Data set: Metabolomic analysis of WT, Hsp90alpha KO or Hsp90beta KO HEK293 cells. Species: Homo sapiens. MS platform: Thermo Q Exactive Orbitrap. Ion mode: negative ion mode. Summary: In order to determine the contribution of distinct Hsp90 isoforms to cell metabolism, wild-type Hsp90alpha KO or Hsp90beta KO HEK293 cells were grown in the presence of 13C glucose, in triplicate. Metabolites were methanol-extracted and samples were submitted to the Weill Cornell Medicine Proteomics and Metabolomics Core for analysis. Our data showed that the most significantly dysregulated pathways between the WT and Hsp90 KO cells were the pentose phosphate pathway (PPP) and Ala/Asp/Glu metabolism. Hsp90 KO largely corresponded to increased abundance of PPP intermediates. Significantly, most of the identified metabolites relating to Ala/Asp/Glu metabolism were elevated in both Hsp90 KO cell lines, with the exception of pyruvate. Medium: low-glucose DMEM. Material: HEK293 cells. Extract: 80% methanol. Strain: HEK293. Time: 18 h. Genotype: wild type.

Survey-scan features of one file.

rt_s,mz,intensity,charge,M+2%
599,161.057,2.8e5,-,-
599,342.074,2.6e5,-,-
599,194.049,1.7e5,-,-
599,265.048,1.2e5,-,-
599,194.059,1.1e5,-,-
599,472.178,1.1e5,-,-
599,277.059,8.0e4,-,-
599,86.025,7.5e4,-,-
599,243.966,5.4e4,-,-
599,227.971,5.1e4,-,-
599,438.128,4.5e4,-,-
599,208.985,4.3e4,-,-
599,270.003,3.7e4,-,-
599,258.052,3.4e4,-,-
600,310.091,2.8e5,-,-
600,392.040,1.6e5,-,-
600,301.059,1.6e5,-,-
600,206.010,1.2e5,-,-
600,304.071,9.7e4,-,-
600,167.968,7.9e4,-,-
600,184.044,5.5e4,-,-
600,144.078,5.3e4,-,-
600,115.060,5.0e4,-,-
600,483.133,4.6e4,-,-
600,135.945,4.5e4,-,-
600,169.098,4.3e4,-,-
600,684.199,4.3e4,-,-
600,140.994,4.1e4,-,-
600,119.039,3.9e4,-,-
600,104.035,3.4e4,-,-
600,199.134,3.3e4,-,-
600,168.067,3.1e4,-,-
601,165.971,2.4e5,-,-
601,279.077,1.5e5,-,-
601,467.090,1.3e5,-,-
601,218.078,7.5e4,-,-
601,566.145,6.9e4,-,-
601,179.014,6.7e4,-,-
601,166.051,4.2e4,-,-
601,169.051,3.5e4,-,-
601,192.078,3.4e4,-,-
602,370.058,1.7e5,-,-
602,477.146,1.0e5,-,-
602,169.062,7.2e4,-,-
602,221.984,5.3e4,-,-
602,243.099,5.3e4,-,-
602,152.047,4.4e4,-,-
602,162.056,4.2e4,-,-
602,169.026,2.9e4,-,-
603,524.082,2.3e5,-,-
603,79.957,1.0e5,-,-
603,191.056,7.4e4,-,-
603,286.978,7.1e4,-,-
603,231.006,5.3e4,-,-
603,608.405,4.3e4,-,-
603,181.061,3.5e4,-,-
605,613.126,3.0e5,-,-
605,435.044,1.3e5,-,-
605,558.206,1.0e5,-,-
605,418.001,9.7e4,-,-
605,863.167,9.2e4,-,-
605,526.080,8.8e4,-,-
605,505.107,8.7e4,-,-
605,738.145,8.6e4,-,-
605,438.092,7.2e4,-,-
605,191.020,6.3e4,-,-
605,135.895,5.8e4,-,-
605,292.059,5.7e4,-,-
606,411.139,3.1e5,-,-
606,405.119,1.5e5,-,-
606,716.163,1.4e5,-,-
606,363.097,9.7e4,-,-
606,130.042,7.1e4,-,-
606,170.997,6.9e4,-,-
606,170.046,6.8e4,-,-
606,622.225,6.2e4,-,-
606,257.072,5.0e4,-,-
607,167.021,2.5e5,-,-
607,387.115,2.5e5,-,-
607,217.048,2.0e5,-,-
607,681.571,1.9e5,-,-
607,374.037,1.5e5,-,-
607,184.062,9.4e4,-,-
607,356.076,9.0e4,-,-
607,219.046,7.9e4,-,-
607,170.082,3.6e4,-,-
608,749.094,3.7e5,-,-
608,487.178,3.1e5,-,-
608,193.082,2.9e5,-,-
608,82.999,2.8e5,-,-
608,245.114,2.4e5,-,-
608,124.001,2.2e5,-,-
608,205.046,2.2e5,-,-
608,874.114,2.0e5,-,-
608,190.072,2.0e5,-,-
608,646.054,1.9e5,-,-
608,324.098,1.9e5,-,-
608,628.246,1.6e5,-,-
608,211.001,1.6e5,-,-
608,205.082,1.5e5,-,-
608,202.072,1.5e5,-,-
608,136.892,1.4e5,-,-
608,108.316,1.3e5,-,-
608,140.035,1.3e5,-,-
608,230.103,1.2e5,-,-
608,83.205,1.2e5,-,-
608,771.075,1.2e5,-,-
608,999.134,1.1e5,-,-
608,190.039,1.1e5,-,-
608,751.090,1.1e5,-,-
608,305.065,9.4e4,-,-
608,204.251,7.6e4,-,-
608,85.515,5.0e4,-,-
608,121.031,4.0e4,-,-
609,94.273,3.2e5,-,-
609,316.080,2.8e5,-,-
609,124.014,2.8e5,-,-
609,379.057,2.5e5,-,-
609,168.036,2.4e5,-,-
609,347.103,2.3e5,-,-
609,379.062,1.8e5,-,-
609,132.058,1.8e5,-,-
609,222.047,1.8e5,-,-
609,294.526,1.7e5,-,-
609,134.943,1.5e5,-,-
609,499.933,1.5e5,-,-
609,315.591,1.1e5,-,-
609,94.773,1.0e5,-,-
609,165.019,1.0e5,-,-
609,318.077,9.9e4,-,-
609,267.988,9.8e4,-,-
609,295.100,5.6e4,-,-
609,150.020,4.7e4,-,-
611,294.087,1.5e5,-,-
611,145.045,1.4e5,-,-
611,170.395,1.3e5,-,-
611,359.169,1.0e5,-,-
611,103.985,5.1e4,-,-
611,395.145,4.8e4,-,-
612,249.109,1.4e5,-,-
612,198.017,1.1e5,-,-
612,107.225,1.0e5,-,-
612,265.990,8.5e4,-,-
613,125.001,1.7e5,-,-
613,161.981,1.6e5,-,-
613,129.265,6.1e4,-,-
613,383.484,5.7e4,-,-
613,236.114,4.5e4,-,-
613,694.269,4.5e4,-,-
613,80.277,4.1e4,-,-
614,248.979,3.2e5,-,-
614,303.980,2.9e5,-,-
614,354.986,2.5e5,-,-
614,250.976,2.5e5,-,-
614,328.485,2.0e5,-,-
614,353.987,1.4e5,-,-
614,357.981,1.4e5,-,-
614,188.068,1.2e5,-,-
614,129.267,8.4e4,-,-
614,410.984,5.6e4,-,-
614,207.126,5.4e4,-,-
615,145.015,3.3e5,-,-
615,462.990,2.0e5,-,-
615,499.656,1.0e5,-,-
615,98.002,9.5e4,-,-
615,182.036,9.4e4,-,-
615,316.097,3.2e4,-,-
616,145.108,2.9e5,-,-
616,145.072,2.6e5,-,-
616,171.973,2.3e5,-,-
616,200.039,1.4e5,-,-
616,411.983,1.4e5,-,-
616,76.199,1.3e5,-,-
616,259.123,1.3e5,-,-
616,124.015,1.0e5,-,-
616,110.917,1.0e5,-,-
616,89.100,9.8e4,-,-
616,70.044,9.1e4,-,-
616,444.655,5.2e4,-,-
616,332.478,5.1e4,-,-
616,280.112,4.9e4,-,-
616,695.341,4.9e4,-,-
618,123.949,3.7e5,-,-
618,125.946,3.6e5,-,-
618,145.017,2.9e5,-,-
618,82.972,2.9e5,-,-
618,355.984,2.3e5,-,-
618,246.982,2.3e5,-,-
618,164.012,2.2e5,-,-
618,106.923,1.9e5,-,-
618,199.970,1.5e5,-,-
618,331.480,1.4e5,-,-
618,305.977,1.4e5,-,-
618,299.986,1.3e5,-,-
618,407.989,9.8e4,-,-
618,86.074,8.8e4,-,-
618,128.048,8.7e4,-,-
618,127.047,7.7e4,-,-
618,157.025,5.3e4,-,-
618,694.010,3.3e4,-,-
618,190.999,3.3e4,-,-
619,301.983,3.7e5,-,-
619,326.065,3.1e5,-,-
619,108.920,2.4e5,-,-
619,356.983,2.3e5,-,-
619,125.001,2.1e5,-,-
619,290.088,1.9e5,-,-
619,145.081,1.7e5,-,-
619,288.778,1.7e5,-,-
619,154.993,1.7e5,-,-
619,145.042,1.5e5,-,-
619,91.967,1.5e5,-,-
619,319.107,1.4e5,-,-
619,127.943,1.4e5,-,-
619,130.042,1.4e5,-,-
619,327.486,1.3e5,-,-
619,436.487,1.1e5,-,-
619,242.134,1.1e5,-,-
619,126.998,1.0e5,-,-
619,168.914,9.4e4,-,-
619,146.967,9.4e4,-,-
619,144.992,9.4e4,-,-
619,252.974,9.0e4,-,-
619,464.986,8.7e4,-,-
619,145.025,8.6e4,-,-
619,358.980,8.5e4,-,-
619,381.487,8.4e4,-,-
619,127.004,8.3e4,-,-
619,490.489,7.6e4,-,-
619,78.716,7.5e4,-,-
619,498.325,7.5e4,-,-
619,328.062,5.8e4,-,-
619,170.057,5.5e4,-,-
619,70.045,4.8e4,-,-
620,329.483,3.0e5,-,-
620,382.111,1.2e5,-,-
620,366.976,1.1e5,-,-
620,197.022,1.0e5,-,-
620,461.991,9.8e4,-,-
620,290.775,7.7e4,-,-
620,145.036,7.1e4,-,-
620,89.098,5.0e4,-,-
620,288.121,4.0e4,-,-
621,330.481,2.1e5,-,-
621,409.986,1.6e5,-,-
621,460.992,1.0e5,-,-
621,418.001,7.6e4,-,-
621,132.868,7.2e4,-,-
621,384.483,5.3e4,-,-
622,132.886,1.8e5,-,-
622,145.083,6.0e4,-,-
622,126.936,4.9e4,-,-
623,133.052,1.8e5,-,-
623,173.996,1.3e5,-,-
623,309.102,1.1e5,-,-
623,78.714,6.0e4,-,-
623,266.983,6.0e4,-,-
623,489.491,4.5e4,-,-
625,183.007,1.4e5,-,-
625,286.880,6.5e4,-,-
626,128.892,3.5e5,-,-
627,130.889,3.6e5,1,-
627,108.013,3.4e5,-,-
627,217.048,2.7e5,-,-
627,162.843,2.3e5,-,-
627,96.922,2.0e5,-,-
627,173.082,1.9e5,-,-
627,164.840,1.7e5,-,-
627,148.864,1.5e5,-,-
627,133.014,1.2e5,-,-
627,219.046,9.7e4,-,-
627,222.047,9.3e4,-,-
627,344.076,8.5e4,-,-
627,166.009,7.6e4,-,-
627,156.025,7.1e4,-,-
627,147.049,6.0e4,-,-
628,421.035,3.6e5,-,-
628,423.033,3.4e5,-,-
628,316.115,2.8e5,-,-
628,78.959,2.0e5,-,-
628,224.988,1.9e5,-,-
628,311.109,1.7e5,-,-
628,226.986,1.6e5,-,-
628,132.043,1.4e5,-,-
628,95.025,1.3e5,-,-
628,298.124,9.6e4,-,-
628,334.101,9.4e4,-,-
628,136.878,8.7e4,-,-
628,292.059,6.9e4,-,-
628,162.983,6.5e4,-,-
628,142.015,6.5e4,-,-
628,328.963,6.3e4,-,-
628,95.994,6.1e4,-,-
629,169.020,1.7e5,-,-
629,158.046,1.5e5,-,-
629,145.978,1.4e5,-,-
629,126.905,9.0e4,-,-
629,147.975,8.7e4,-,-
629,263.071,8.1e4,-,-
629,168.037,8.0e4,-,-
629,84.951,6.8e4,-,-
629,161.452,6.7e4,-,-
629,292.104,5.1e4,-,-
629,77.566,4.9e4,-,-
629,126.056,3.5e4,-,-
631,111.999,2.3e5,-,-
631,203.020,2.1e5,-,-
631,102.020,2.1e5,-,-
631,134.056,2.1e5,-,-
631,125.001,1.6e5,-,-
631,190.039,1.1e5,-,-
631,246.020,1.0e5,-,-
631,391.147,8.5e4,-,-
631,127.077,8.3e4,-,-
631,205.018,8.3e4,-,-
631,113.989,7.6e4,-,-
631,205.931,5.8e4,-,-
631,179.046,5.5e4,-,-
631,233.908,5.2e4,-,-
632,130.957,3.2e5,-,-
632,222.066,2.4e5,-,-
632,132.954,1.3e5,-,-
632,293.082,8.6e4,-,-
632,88.988,8.4e4,-,-
632,239.925,8.2e4,-,-
632,139.043,7.2e4,-,-
632,139.017,7.1e4,-,-
632,328.081,6.8e4,-,-
632,260.979,6.5e4,-,-
632,219.066,6.2e4,-,-
632,110.899,5.9e4,-,-
632,256.050,5.9e4,-,-
632,190.072,5.6e4,-,-
633,210.932,2.0e5,-,-
633,95.976,2.0e5,-,-
633,161.057,1.6e5,-,-
633,705.103,1.4e5,-,-
633,809.112,1.3e5,-,-
633,84.991,1.2e5,-,-
633,216.046,1.1e5,-,-
633,140.994,6.6e4,-,-
633,366.142,6.5e4,-,-
633,155.010,6.0e4,-,-
633,246.978,5.2e4,-,-
633,138.031,4.7e4,-,-
633,220.887,4.2e4,-,-
634,130.051,3.4e5,-,-
634,82.954,2.2e5,-,-
634,246.057,1.6e5,-,-
634,192.959,1.2e5,-,-
634,90.019,6.4e4,-,-
634,184.062,6.2e4,-,-
635,787.131,3.4e5,1,-
635,148.062,2.7e5,-,-
635,174.947,2.6e5,-,-
635,130.042,1.4e5,-,-
635,395.059,1.4e5,-,-
635,140.072,1.3e5,-,-
635,581.050,1.2e5,-,-
635,135.945,1.1e5,-,-
635,170.833,1.0e5,-,-
635,662.609,1.0e5,-,-
635,393.061,1.0e5,-,-
635,132.030,9.8e4,-,-
635,272.007,9.5e4,-,-
635,255.110,9.5e4,-,-
635,216.018,9.2e4,-,-
635,664.615,7.9e4,2,-
635,168.836,6.9e4,-,-
635,170.911,6.8e4,-,-
635,261.066,6.7e4,-,-
635,200.057,6.5e4,-,-
635,792.147,5.6e4,-,-
635,166.044,5.2e4,-,-
635,201.077,5.2e4,-,-
635,223.056,5.0e4,-,-
635,179.067,4.7e4,-,-
637,721.073,1.3e5,-,-
637,77.567,9.1e4,-,-
637,725.086,8.1e4,-,-
637,284.268,5.9e4,-,-
638,229.083,3.2e5,-,-
638,288.086,2.2e5,-,-
638,722.069,1.8e5,1,-
638,294.087,1.7e5,-,-
638,206.049,1.5e5,-,-
638,545.070,1.4e5,-,-
638,667.125,1.3e5,-,-
638,195.042,7.9e4,-,-
638,339.063,6.1e4,-,-
638,149.024,5.2e4,-,-
639,104.038,3.7e5,-,-
639,348.108,3.0e5,-,-
639,134.943,2.9e5,-,-
639,186.108,2.4e5,-,-
639,286.070,2.3e5,-,-
639,282.065,2.0e5,-,-
639,228.051,2.0e5,-,-
639,358.126,1.8e5,-,-
639,269.145,1.7e5,-,-
